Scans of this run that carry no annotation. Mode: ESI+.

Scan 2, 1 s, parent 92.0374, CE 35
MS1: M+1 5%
• 51.9076 45
• 52.0190 999
• 57.9299 41
• 61.9546 40
• 63.8837 45
• 65.0267 204
• 83.0456 44
• 92.0373 100

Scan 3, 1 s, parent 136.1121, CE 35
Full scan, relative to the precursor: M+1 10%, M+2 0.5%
• 121.0887 19
• 136.1120 999

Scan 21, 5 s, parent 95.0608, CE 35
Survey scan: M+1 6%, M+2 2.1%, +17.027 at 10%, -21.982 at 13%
• 53.9983 68
• 54.0346 210
• 67.0549 108
• 68.0502 90
• 69.9591 49
• 72.0285 91
• 75.1037 53
• 77.9925 54
• 82.0800 55
• 95.0608 999

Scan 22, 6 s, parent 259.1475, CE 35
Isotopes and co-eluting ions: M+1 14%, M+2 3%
• 55.9246 254
• 57.0706 524
• 68.9902 228
• 161.1318 312
• 175.1117 481
• 189.1639 279
• 213.1640 571
• 214.1609 340
• 217.1588 659
• 221.0876 999
• 231.1744 775
• 240.9989 269

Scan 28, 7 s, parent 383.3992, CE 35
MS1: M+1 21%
• 128.9535 658
• 158.9357 116
• 191.8447 131
• 193.1335 999
• 206.1981 168
• 217.8381 575
• 221.2011 120
• 276.7791 119
• 301.9899 217
• 313.1758 277
• 365.2060 178
• 366.1418 133

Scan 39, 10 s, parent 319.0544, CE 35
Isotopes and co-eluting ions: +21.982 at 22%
• 112.0734 61
• 128.9535 95
• 144.9929 279
• 220.8973 61
• 234.0768 999
• 301.9864 36

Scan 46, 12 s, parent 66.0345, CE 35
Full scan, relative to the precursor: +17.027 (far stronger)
• 54.3377 25
• 66.0345 999

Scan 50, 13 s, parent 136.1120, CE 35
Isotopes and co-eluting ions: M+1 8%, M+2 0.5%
• 121.0888 21
• 136.1120 999

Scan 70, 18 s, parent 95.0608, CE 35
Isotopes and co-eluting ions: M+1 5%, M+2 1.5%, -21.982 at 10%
• 53.9982 98
• 54.0346 251
• 65.9420 46
• 67.0550 79
• 68.0501 127
• 72.0283 48
• 77.9925 57
• 95.0609 999

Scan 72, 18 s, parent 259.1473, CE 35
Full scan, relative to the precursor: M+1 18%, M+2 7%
• 78.9549 230
• 107.8940 238
• 108.0203 215
• 119.1338 235
• 128.0030 235
• 152.1712 279
• 171.1170 291
• 189.1638 463
• 199.1474 273
• 217.1589 999
• 231.1745 390

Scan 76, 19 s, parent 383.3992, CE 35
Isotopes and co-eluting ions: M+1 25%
• 61.0336 220
• 69.0758 270
• 106.0480 229
• 124.9753 227
• 128.9535 999
• 164.0613 210
• 165.1388 343
• 193.1333 978
• 196.1695 250
• 200.8369 214
• 210.0063 262
• 289.2230 236
• 301.9866 321
• 313.1763 324
• 365.7623 210

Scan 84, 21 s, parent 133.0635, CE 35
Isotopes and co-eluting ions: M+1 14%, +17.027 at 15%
• 66.9489 999
• 78.9863 787
• 133.0632 922

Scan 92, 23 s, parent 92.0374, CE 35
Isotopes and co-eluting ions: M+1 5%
• 52.0190 999
• 65.0266 185
• 66.0218 111
• 89.1027 73
• 92.0374 171

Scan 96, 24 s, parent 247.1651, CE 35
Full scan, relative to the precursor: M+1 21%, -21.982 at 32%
• 57.0707 999
• 69.9433 929
• 110.0993 953
• 157.1081 962

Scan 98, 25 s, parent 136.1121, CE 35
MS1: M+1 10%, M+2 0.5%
• 121.0888 15
• 136.1120 999

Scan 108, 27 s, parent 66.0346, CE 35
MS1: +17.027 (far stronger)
• 53.3147 25
• 58.5362 26
• 60.0686 22
• 66.0345 999

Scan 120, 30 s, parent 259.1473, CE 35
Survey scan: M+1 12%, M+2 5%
• 84.9705 377
• 95.0856 445
• 131.9338 367
• 140.8500 430
• 146.9870 389
• 189.1660 437
• 213.1639 837
• 217.1586 999
• 226.7762 360
• 240.9799 403
• 241.1591 744

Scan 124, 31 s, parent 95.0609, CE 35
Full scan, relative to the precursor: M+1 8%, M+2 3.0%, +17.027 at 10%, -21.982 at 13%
• 53.9982 131
• 54.0347 222
• 55.0553 44
• 67.0550 87
• 68.0502 159
• 72.0286 60
• 72.0871 40
• 77.9925 91
• 95.0608 999

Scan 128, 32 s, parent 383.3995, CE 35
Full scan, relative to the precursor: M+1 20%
• 57.8977 182
• 62.0488 184
• 62.9825 205
• 63.0827 169
• 65.0373 184
• 95.0863 186
• 104.0659 194
• 128.8719 202
• 128.9534 999
• 167.1894 209
• 193.1337 990
• 196.1693 211
• 207.2312 168
• 217.7586 428
• 217.7715 513
• 271.2475 167
• 287.0234 177
• 301.9896 410
• 313.1753 294
• 327.1495 199
• 376.9674 187
• 378.8445 218

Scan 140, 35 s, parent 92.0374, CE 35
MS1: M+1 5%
• 50.3001 75
• 51.7209 70
• 52.0190 999
• 61.8637 95
• 64.5910 81
• 65.0268 178
• 69.6166 93
• 72.5540 72
• 72.6098 80
• 75.7793 90
• 75.7891 80
• 83.5359 76
• 88.1861 83
• 92.0375 165

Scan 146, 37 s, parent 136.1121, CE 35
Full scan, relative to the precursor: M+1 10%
• 121.0887 18
• 136.1120 999

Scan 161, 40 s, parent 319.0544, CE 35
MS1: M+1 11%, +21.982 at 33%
• 81.0705 39
• 112.0734 89
• 128.9536 98
• 144.9930 285
• 203.1012 37
• 225.8530 40
• 234.0770 999

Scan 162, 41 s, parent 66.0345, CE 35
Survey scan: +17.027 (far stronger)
• 54.3685 29
• 66.0345 999

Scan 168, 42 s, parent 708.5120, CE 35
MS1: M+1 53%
• 66.0566 75
• 77.9332 82
• 94.0387 77
• 327.0775 323
• 358.0985 85
• 368.8899 92
• 383.1400 355
• 439.2035 575
• 495.2664 999
• 551.3298 419
• 607.3906 598
• 663.4522 876

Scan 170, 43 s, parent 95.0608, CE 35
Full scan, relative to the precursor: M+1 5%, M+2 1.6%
• 53.9982 121
• 54.0346 258
• 63.9006 45
• 67.0549 116
• 68.0501 127
• 95.0609 999

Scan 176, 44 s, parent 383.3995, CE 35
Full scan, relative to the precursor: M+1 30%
• 62.9824 195
• 126.9983 148
• 128.9537 850
• 131.0161 124
• 193.1335 999
• 217.7665 634
• 301.9921 260
• 313.1763 276
• 365.2071 173

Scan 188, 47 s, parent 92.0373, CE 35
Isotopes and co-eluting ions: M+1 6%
• 52.0190 999
• 54.0580 62
• 65.0267 121
• 92.0374 151

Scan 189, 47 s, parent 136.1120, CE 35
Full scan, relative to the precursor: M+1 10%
• 121.0888 21
• 136.1121 999

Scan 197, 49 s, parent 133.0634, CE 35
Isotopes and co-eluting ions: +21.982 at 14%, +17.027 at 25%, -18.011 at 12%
• 56.0090 627
• 72.0815 972
• 90.1240 710
• 104.0320 854
• 105.0703 678
• 121.9045 660
• 133.0633 999

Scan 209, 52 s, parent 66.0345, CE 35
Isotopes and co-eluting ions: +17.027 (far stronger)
• 54.2298 24
• 66.0345 999

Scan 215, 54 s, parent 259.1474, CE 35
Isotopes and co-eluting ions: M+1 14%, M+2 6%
• 114.9711 329
• 143.9809 350
• 171.1168 466
• 189.1637 466
• 199.1485 393
• 203.7908 356
• 217.1588 999
• 218.8191 350
• 231.1741 910
• 241.1592 382

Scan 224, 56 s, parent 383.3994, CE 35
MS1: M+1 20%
• 84.8784 140
• 91.8639 127
• 128.9536 783
• 153.1224 139
• 165.1386 140
• 193.1335 999
• 203.7770 127
• 213.1970 147
• 217.7689 690
• 225.1168 121
• 301.9925 263
• 313.1761 348
• 330.0750 148
• 365.2091 191

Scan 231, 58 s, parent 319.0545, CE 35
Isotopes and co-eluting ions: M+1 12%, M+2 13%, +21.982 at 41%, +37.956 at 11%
• 81.0706 54
• 112.0736 65
• 128.9537 104
• 144.9929 289
• 147.8922 31
• 220.8029 104
• 234.0769 999

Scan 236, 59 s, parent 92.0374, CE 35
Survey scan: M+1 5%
• 52.0190 999
• 55.8451 80
• 58.2424 78
• 65.0267 222
• 68.1075 83
• 69.3103 80
• 72.6713 78
• 75.8345 78
• 76.3762 89
• 78.2229 77
• 79.7568 75
• 92.0373 139

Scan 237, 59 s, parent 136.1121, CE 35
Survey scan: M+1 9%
• 121.0887 21
• 136.1121 999

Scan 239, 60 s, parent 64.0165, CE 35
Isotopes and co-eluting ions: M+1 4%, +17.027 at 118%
• 50.8682 479
• 64.0189 999

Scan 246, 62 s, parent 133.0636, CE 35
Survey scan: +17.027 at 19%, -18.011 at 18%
• 66.0361 645
• 88.0220 917
• 105.0704 999
• 109.9490 924
• 133.0636 815

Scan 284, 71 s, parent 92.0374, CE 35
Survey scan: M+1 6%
• 52.0190 999
• 65.0267 204
• 66.0221 84
• 69.9672 79
• 71.9391 74
• 83.9999 77

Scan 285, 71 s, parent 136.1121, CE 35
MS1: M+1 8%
• 121.0888 18
• 136.1121 999

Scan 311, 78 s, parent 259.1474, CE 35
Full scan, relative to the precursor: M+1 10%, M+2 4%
• 57.0706 379
• 64.0019 282
• 81.0307 331
• 98.0338 316
• 106.8874 288
• 115.1408 283
• 123.9384 273
• 173.1319 540
• 175.1115 413
• 189.1638 373
• 199.1485 382
• 213.1638 325
• 217.1585 999
• 241.1587 282
• 248.2850 447

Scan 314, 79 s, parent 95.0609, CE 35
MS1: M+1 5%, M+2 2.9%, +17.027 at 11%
• 53.9982 75
• 54.0346 265
• 67.0549 95
• 68.0502 123
• 72.0285 39
• 95.0608 999

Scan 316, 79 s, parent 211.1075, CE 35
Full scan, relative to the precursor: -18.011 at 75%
• 58.0659 102
• 59.0499 78
• 72.0815 553
• 88.0763 39
• 90.0919 999
• 123.0112 894
• 141.0003 31
• 141.0214 46
• 168.0688 326

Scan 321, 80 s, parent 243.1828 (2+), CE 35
• 62.0608 171
• 69.0706 37
• 81.0704 123
• 83.0861 37
• 85.0653 48
• 95.0858 43
• 102.0917 944
• 123.1169 355
• 128.1069 38
• 144.9275 51
• 163.1481 38
• 180.1748 69
• 193.1386 68
• 202.1075 39
• 218.1395 155
• 226.1799 356
• 243.1828 999
• 301.9903 50
• 302.1956 362
• 303.1994 44
• 378.8654 57
• 424.3046 80

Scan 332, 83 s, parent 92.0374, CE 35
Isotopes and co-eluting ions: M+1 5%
• 52.0190 999
• 65.0267 217
• 66.0962 64
• 92.0375 137

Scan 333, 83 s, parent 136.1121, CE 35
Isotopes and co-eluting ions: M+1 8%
• 121.0888 17
• 136.1121 999

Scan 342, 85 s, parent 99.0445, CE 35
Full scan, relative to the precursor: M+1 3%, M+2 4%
• 55.0187 732
• 58.0659 25
• 82.0659 35
• 99.0445 999

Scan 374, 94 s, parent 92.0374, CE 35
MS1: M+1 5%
• 52.0190 999
• 65.0268 227
• 82.0886 53
• 82.0995 46
• 92.0375 178

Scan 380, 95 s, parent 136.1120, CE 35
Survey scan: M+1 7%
• 121.0888 18
• 136.1121 999

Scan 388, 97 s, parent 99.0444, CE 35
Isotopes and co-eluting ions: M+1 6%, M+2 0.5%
• 55.0187 661
• 99.0445 999

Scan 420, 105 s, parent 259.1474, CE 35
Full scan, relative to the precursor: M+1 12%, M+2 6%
• 55.0549 489
• 57.0706 895
• 81.0704 761
• 89.0602 854
• 95.0859 811
• 99.0445 999
• 105.0701 537
• 119.0857 536
• 125.0598 782
• 143.0854 514
• 145.1014 505
• 157.1013 503
• 171.1171 854
• 173.1328 770
• 199.1483 576
• 201.0910 708
• 213.0907 691
• 217.1588 769
• 231.1742 595
• 241.0864 536
• 241.1075 523
• 241.1225 931

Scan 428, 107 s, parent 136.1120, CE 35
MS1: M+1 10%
• 121.0888 17
• 136.1121 999

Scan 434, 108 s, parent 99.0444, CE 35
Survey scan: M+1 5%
• 55.0186 715
• 58.0659 305
• 99.0444 999

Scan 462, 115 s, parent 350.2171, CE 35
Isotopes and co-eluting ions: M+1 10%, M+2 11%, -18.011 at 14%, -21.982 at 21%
• 80.9894 379
• 86.9136 423
• 89.0603 590
• 99.0447 527
• 113.0600 938
• 153.0547 507
• 158.1698 460
• 188.0247 491
• 226.8571 488
• 226.8716 638
• 280.3139 414
• 287.1266 444
• 287.1491 999

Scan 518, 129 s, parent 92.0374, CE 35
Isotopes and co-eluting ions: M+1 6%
• 52.0190 999
• 59.9842 77
• 65.0267 295
• 78.9189 67
• 92.0374 199

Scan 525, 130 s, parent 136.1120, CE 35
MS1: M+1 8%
• 121.0888 18
• 136.1121 999

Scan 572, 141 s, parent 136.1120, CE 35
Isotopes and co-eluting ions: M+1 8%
• 121.0889 19
• 136.1122 999

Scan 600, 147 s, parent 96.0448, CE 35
• 68.0502 24
• 79.0549 7
• 81.0579 13
• 96.0449 999

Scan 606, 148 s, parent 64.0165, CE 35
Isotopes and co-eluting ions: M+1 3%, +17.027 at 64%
• 51.9055 688
• 64.0190 999

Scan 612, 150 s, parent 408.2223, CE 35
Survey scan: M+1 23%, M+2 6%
• 99.0447 735
• 104.1076 663
• 110.0717 465
• 133.0861 508
• 173.0808 980
• 184.0725 441
• 189.1396 494
• 195.1223 724
• 217.1070 999
• 258.0986 497

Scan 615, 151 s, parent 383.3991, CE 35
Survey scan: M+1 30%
• 51.9271 164
• 69.1009 195
• 99.9229 179
• 128.9534 204
• 136.9281 189
• 190.2299 174
• 193.1333 999
• 220.1636 788
• 271.1537 238
• 301.9825 272
• 313.1743 376

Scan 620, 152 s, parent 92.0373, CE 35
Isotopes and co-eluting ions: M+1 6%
• 52.0190 999
• 53.0264 51
• 57.0779 70
• 65.0267 268
• 66.0220 137
• 92.0375 134

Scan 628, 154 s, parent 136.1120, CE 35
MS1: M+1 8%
• 121.0888 20
• 136.1120 999

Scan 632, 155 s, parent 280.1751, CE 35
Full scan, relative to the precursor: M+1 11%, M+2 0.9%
• 83.0883 606
• 123.0448 410
• 217.1068 999
• 272.7361 425
• 280.1736 574

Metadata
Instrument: Q Exactive
Sample: setting: Puget Sound seawater, 8 m depth, summer; dose: 90 nM; method: HILIC positive mode DDA; material: marine particulate matter on filter; time: 6 hours; latitude and longitude as deposited: 48.15 N, 123.01 W; treatment: 13C7,15N-labelled homarine
Project: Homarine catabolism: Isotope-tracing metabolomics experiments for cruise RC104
